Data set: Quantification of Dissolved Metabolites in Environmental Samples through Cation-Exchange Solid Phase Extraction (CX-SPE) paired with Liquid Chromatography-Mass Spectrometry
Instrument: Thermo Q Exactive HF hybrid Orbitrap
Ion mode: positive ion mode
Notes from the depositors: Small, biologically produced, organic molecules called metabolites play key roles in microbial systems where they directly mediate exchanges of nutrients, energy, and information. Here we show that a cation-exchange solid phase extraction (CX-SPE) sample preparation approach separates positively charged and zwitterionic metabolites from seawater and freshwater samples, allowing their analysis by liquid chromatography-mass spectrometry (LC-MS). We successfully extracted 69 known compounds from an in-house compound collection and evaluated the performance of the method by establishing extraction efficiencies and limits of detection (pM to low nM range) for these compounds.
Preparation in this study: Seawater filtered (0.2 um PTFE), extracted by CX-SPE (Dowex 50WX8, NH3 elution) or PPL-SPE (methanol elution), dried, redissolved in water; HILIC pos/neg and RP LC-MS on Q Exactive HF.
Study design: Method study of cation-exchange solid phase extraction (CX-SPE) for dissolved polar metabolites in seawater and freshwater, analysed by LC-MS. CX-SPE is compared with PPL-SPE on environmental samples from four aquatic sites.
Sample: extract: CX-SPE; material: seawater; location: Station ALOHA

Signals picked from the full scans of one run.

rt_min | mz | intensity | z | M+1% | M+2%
2.66 | 308.197 | 1.8e4 | - | - | -
2.67 | 324.077 | 4.1e4 | - | - | -
2.67 | 173.092 | 1.8e4 | - | - | -
2.67 | 316.176 | 1.8e4 | - | - | -
2.67 | 163.087 | 1.8e4 | - | - | -
2.69 | 222.076 | 3.3e4 | - | - | -
2.69 | 91.042 | 2.7e4 | - | - | -
2.69 | 88.022 | 2.1e4 | - | - | -
2.69 | 288.144 | 1.9e4 | - | - | -
2.69 | 131.082 | 1.7e4 | - | - | -
2.69 | 105.034 | 1.6e4 | - | - | -
2.71 | 183.102 | 2.7e4 | - | - | -
2.71 | 173.071 | 1.9e4 | - | - | -
2.71 | 406.204 | 1.6e4 | - | - | -
2.72 | 212.033 | 1.2e5 | - | - | -
2.72 | 126.078 | 3.5e4 | - | - | -
2.72 | 475.297 | 2.4e4 | - | - | -
2.72 | 111.081 | 2.3e4 | - | - | -
2.72 | 244.118 | 2.2e4 | - | - | -
2.72 | 410.375 | 1.7e4 | - | - | -
2.74 | 256.059 | 5.8e4 | - | - | -
2.74 | 162.033 | 4.7e4 | - | - | -
2.74 | 216.096 | 2.8e4 | - | - | -
2.74 | 536.166 | 2.3e4 | - | - | -
2.74 | 108.056 | 2.2e4 | - | - | -
2.74 | 344.228 | 2.2e4 | - | - | -
2.74 | 141.102 | 2.1e4 | - | - | -
2.74 | 61.062 | 2.1e4 | - | - | -
2.74 | 251.223 | 2.0e4 | - | - | -
2.74 | 484.058 | 1.8e4 | - | - | -
2.74 | 140.143 | 1.8e4 | - | - | -
2.74 | 194.129 | 1.7e4 | - | - | -
2.75 | 146.060 | 1.2e5 | - | - | -
2.75 | 84.056 | 8.1e4 | - | - | -
2.75 | 292.036 | 7.7e4 | - | - | -
2.75 | 297.049 | 3.9e4 | - | - | -
2.75 | 158.097 | 3.1e4 | - | - | -
2.75 | 121.076 | 2.2e4 | - | - | -
2.75 | 216.067 | 2.0e4 | - | - | -
2.75 | 149.060 | 1.8e4 | - | - | -
2.77 | 313.996 | 3.8e4 | - | - | -
2.77 | 123.081 | 2.7e4 | - | - | -
2.77 | 202.108 | 2.2e4 | - | - | -
2.77 | 421.233 | 2.1e4 | - | - | -
2.77 | 294.134 | 2.0e4 | - | - | -
2.77 | 217.107 | 2.0e4 | - | - | -
2.77 | 154.123 | 1.8e4 | - | - | -
2.77 | 255.207 | 1.8e4 | - | - | -
2.77 | 222.149 | 1.6e4 | - | - | -
2.78 | 67.030 | 1.7e4 | - | - | -
2.80 | 505.121 | 2.9e4 | - | - | -
2.80 | 95.050 | 2.6e4 | - | - | -
2.80 | 208.170 | 2.4e4 | - | - | -
2.80 | 175.098 | 2.3e4 | - | - | -
2.80 | 240.123 | 2.2e4 | - | - | -
2.80 | 132.056 | 2.1e4 | - | - | -
2.80 | 212.165 | 2.0e4 | - | - | -
2.80 | 182.191 | 1.7e4 | - | - | -
2.81 | 149.117 | 2.4e4 | - | - | -
2.83 | 189.020 | 2.5e4 | - | - | -
2.83 | 179.064 | 2.4e4 | - | - | -
2.83 | 212.900 | 2.4e4 | - | - | -
2.83 | 210.185 | 2.1e4 | - | - | -
2.83 | 114.055 | 2.1e4 | - | - | -
2.83 | 337.184 | 2.0e4 | - | - | -
2.83 | 135.044 | 1.7e4 | - | - | -
2.83 | 207.124 | 1.7e4 | - | - | -
2.85 | 397.974 | 8.3e4 | - | - | -
2.85 | 179.035 | 5.2e4 | - | - | -
2.85 | 399.972 | 4.1e4 | - | - | -
2.85 | 181.034 | 2.7e4 | - | - | -
2.85 | 150.055 | 2.2e4 | - | - | -
2.85 | 680.995 | 2.2e4 | - | - | -
2.85 | 214.144 | 2.1e4 | - | - | -
2.85 | 464.993 | 2.0e4 | - | - | -
2.86 | 370.963 | 8.7e4 | - | - | -
2.86 | 341.104 | 7.2e4 | - | - | -
2.86 | 233.915 | 5.0e4 | - | - | -
2.86 | 250.942 | 4.8e4 | - | - | -
2.86 | 235.913 | 4.8e4 | - | - | -
2.86 | 209.102 | 4.6e4 | - | - | -
2.86 | 252.940 | 4.3e4 | - | - | -
2.86 | 384.978 | 2.4e4 | - | - | -
2.86 | 288.207 | 2.1e4 | - | - | -
2.86 | 232.062 | 2.1e4 | - | - | -
2.88 | 164.007 | 8.7e4 | - | - | -
2.88 | 355.935 | 6.5e4 | - | - | -
2.88 | 254.160 | 3.3e4 | - | - | -
2.88 | 416.021 | 3.0e4 | - | - | -
2.88 | 398.994 | 2.9e4 | - | - | -
2.88 | 512.504 | 2.5e4 | - | - | -
2.88 | 103.956 | 2.1e4 | - | - | -
2.88 | 243.134 | 1.9e4 | - | - | -
2.89 | 458.025 | 7.8e4 | - | - | -
2.89 | 397.032 | 7.3e4 | - | - | -
2.89 | 149.014 | 4.8e4 | - | - | -
2.89 | 180.989 | 4.6e4 | - | - | -
2.89 | 372.961 | 4.1e4 | - | - | -
2.89 | 210.059 | 3.1e4 | - | - | -
2.89 | 436.343 | 2.9e4 | - | - | -
